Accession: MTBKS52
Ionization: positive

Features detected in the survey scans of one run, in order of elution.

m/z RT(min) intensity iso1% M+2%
110.019 5.03 1.7e1 - -
655.188 5.04 2.1e1 - -
331.093 5.04 1.2e1 - -
701.188 5.04 1.2e1 - -
159.965 5.04 9.1e0 - -
569.186 5.04 7.9e0 - -
185.985 5.04 5.1e0 - -
110.522 5.04 5.1e0 - -
112.017 5.05 1.9e1 - -
708.094 5.05 4.1e0 - -
171.149 5.05 4.1e0 - -
143.964 5.06 1.0e1 - -
595.152 5.07 1.7e1 - -
124.969 5.07 2.0e0 - -
137.972 5.07 8.1e0 - -
116.974 5.07 7.1e0 - -
139.985 5.07 3.3e0 - -
114.973 5.09 1.4e1 - -
100.507 5.10 9.1e0 - -
185.991 5.10 3.0e0 - -
493.132 5.10 3.0e0 - -
516.136 5.11 2.0e0 - -
148.969 5.12 3.0e0 - -
142.994 5.12 3.0e0 - -
102.136 5.12 3.0e0 - -
124.969 5.12 2.0e0 - -
158.006 5.12 1.4e1 - -
552.266 5.12 1.3e1 - -
569.199 5.13 3.2e1 - -
171.997 5.13 1.8e1 - -
787.199 5.13 1.5e1 - -
115.967 5.15 1.4e1 - -
191.142 5.15 1.0e1 - -
789.192 5.15 4.1e0 - -
112.519 5.15 3.0e0 - -
160.958 5.17 3.0e0 - -
786.733 5.18 3.0e0 - -
114.969 5.18 9.9e0 - -
182.984 5.19 1.2e1 - -
187.962 5.20 5.6e0 - -
154.989 5.21 1.8e1 - -
146.971 5.21 3.0e0 - -
117.938 5.22 7.9e0 - -
354.097 5.23 3.5e1 - -
105.035 5.23 2.0e1 - -
796.305 5.23 1.0e1 - -
101.509 5.23 4.8e0 - -
143.960 5.23 7.1e0 - -
111.521 5.23 6.9e0 - -
263.978 5.24 2.0e1 - -
843.163 5.25 7.1e0 - -
101.070 5.28 7.1e0 - -
830.189 5.29 2.1e1 - -
497.164 5.29 1.5e1 - -
1041.191 5.29 1.2e1 - -
355.095 5.29 6.1e0 - -
633.091 5.30 2.3e1 - -
110.020 5.31 1.8e1 - -
159.970 5.31 1.3e1 - -
845.217 5.33 2.7e1 - -
241.886 5.34 1.0e1 - -
236.939 5.34 9.1e0 - -
117.963 5.34 5.2e0 - -
115.965 5.35 1.9e1 - -
126.954 5.35 7.1e0 - -
201.021 5.35 5.9e0 - -
139.024 5.35 3.0e0 - -
497.134 5.35 2.0e0 - -
130.006 5.37 7.1e0 - -
236.953 5.38 7.1e0 - -
149.947 5.38 6.1e0 - -
449.138 5.40 6.1e0 - -
486.218 5.40 2.0e0 - -
129.956 5.41 5.1e0 - -
102.126 5.41 5.1e0 - -
860.171 5.41 4.1e0 - -
142.988 5.41 3.9e0 - -
101.968 5.41 3.0e0 - -
158.006 5.42 1.9e1 - -
131.973 5.43 6.1e0 - -
236.170 5.43 6.1e0 - -
129.047 5.43 2.0e0 - -
140.993 5.44 5.9e0 - -
182.985 5.45 1.2e1 - -
303.892 5.45 5.5e0 - -
680.165 5.45 2.0e0 - -
156.973 5.45 1.1e1 - -
159.074 5.45 3.0e0 - -
112.018 5.46 2.5e1 - -
100.510 5.47 1.2e1 - -
201.002 5.47 8.1e0 - -
142.961 5.47 4.1e0 - -
112.517 5.48 6.1e0 - -
208.946 5.48 5.1e0 - -
833.243 5.50 2.6e1 - -
112.021 5.50 1.8e1 - -
711.198 5.51 9.0e0 - -
111.520 5.51 6.8e0 - -
721.219 5.53 3.3e1 - -
331.086 5.53 1.7e1 - -
171.997 5.53 1.4e1 - -
143.961 5.53 8.6e0 - -
199.994 5.54 5.1e0 - -
110.018 5.55 2.0e1 - -
114.973 5.55 7.1e0 - -
182.982 5.56 2.0e1 - -
111.984 5.58 2.6e1 - -
100.508 5.58 1.1e1 - -
184.992 5.58 9.4e0 - -
130.006 5.58 7.1e0 - -
126.961 5.59 5.1e0 - -
178.058 5.59 2.0e0 - -
258.892 5.60 6.1e0 - -
208.947 5.60 6.1e0 - -
262.993 5.60 3.0e0 - -
204.969 5.61 3.0e0 - -
236.939 5.61 7.1e0 - -
353.119 5.61 2.0e0 - -
115.969 5.62 1.4e1 - -
721.246 5.64 6.1e0 - -
117.932 5.67 6.1e0 - -
155.004 5.67 1.4e1 - -
115.962 5.69 1.3e1 - -
542.136 5.69 2.0e0 - -
169.980 5.70 1.5e1 - -
102.509 5.70 5.1e0 - -
579.141 5.72 1.8e1 - -
515.247 5.72 1.3e1 - -
145.929 5.72 1.1e1 - -
757.205 5.72 3.0e0 - -
154.996 5.75 1.5e1 - -
110.520 5.75 6.4e0 - -
100.507 5.76 1.0e1 - -
127.966 5.76 4.1e0 - -
101.009 5.76 2.0e0 - -
748.327 5.77 2.0e0 - -
236.936 5.78 8.1e0 - -
139.016 5.78 6.1e0 - -
124.958 5.78 5.1e0 - -
110.017 5.79 1.8e1 - -
105.966 5.79 3.0e0 - -
186.961 5.80 3.5e1 - -
115.967 5.80 1.4e1 - -
272.881 5.80 2.0e0 - -
159.968 5.81 1.3e1 - -
111.522 5.81 1.2e1 - -
667.222 5.81 5.1e0 - -
117.968 5.81 4.8e0 - -
111.984 5.83 2.0e1 - -
182.985 5.83 1.5e1 - -
275.898 5.83 5.1e0 - -
112.955 5.85 1.2e1 - -
111.519 5.85 1.1e1 - -
131.973 5.85 3.0e0 - -
227.031 5.86 1.5e1 - -
101.509 5.86 5.1e0 - -
139.990 5.87 1.3e1 - -
145.941 5.87 9.1e0 - -
139.039 5.89 2.9e1 - -
121.031 5.89 1.5e1 - -
100.509 5.90 1.7e1 - -
102.090 5.91 7.1e0 - -
112.018 5.92 2.5e1 - -
112.961 5.92 1.2e1 - -
159.964 5.93 1.2e1 - -
142.959 5.93 6.1e0 - -
176.974 5.93 4.1e0 - -
158.008 5.94 1.6e1 - -
340.127 5.94 1.0e1 - -
805.269 5.94 4.1e0 - -
100.511 5.96 1.5e1 - -
112.019 5.98 2.6e1 - -
139.990 5.98 1.5e1 - -
171.994 5.98 1.2e1 - -
741.213 5.98 1.1e1 - -
141.000 6.00 4.1e0 - -
111.983 6.01 2.1e1 - -
115.968 6.01 1.8e1 - -
145.931 6.01 1.1e1 - -
182.983 6.02 1.7e1 - -
113.014 6.03 8.1e0 - -
112.961 6.05 1.5e1 - -
111.520 6.05 1.0e1 - -
102.011 6.05 9.1e0 - -
110.018 6.07 2.1e1 - -
145.935 6.07 1.1e1 - -
130.005 6.08 6.1e0 - -
171.993 6.09 1.5e1 - -
110.022 6.10 2.0e1 - -
114.970 6.10 1.3e1 - -
102.016 6.13 5.1e0 - -
201.013 6.14 8.1e0 - -
117.932 6.14 7.1e0 - -
143.960 6.15 1.2e1 - -
111.523 6.15 6.1e0 - -
124.962 6.15 5.1e0 - -
777.170 6.16 4.1e0 - -
145.932 6.17 1.4e1 - -
147.969 6.18 5.1e0 - -
114.974 6.19 1.7e1 - -
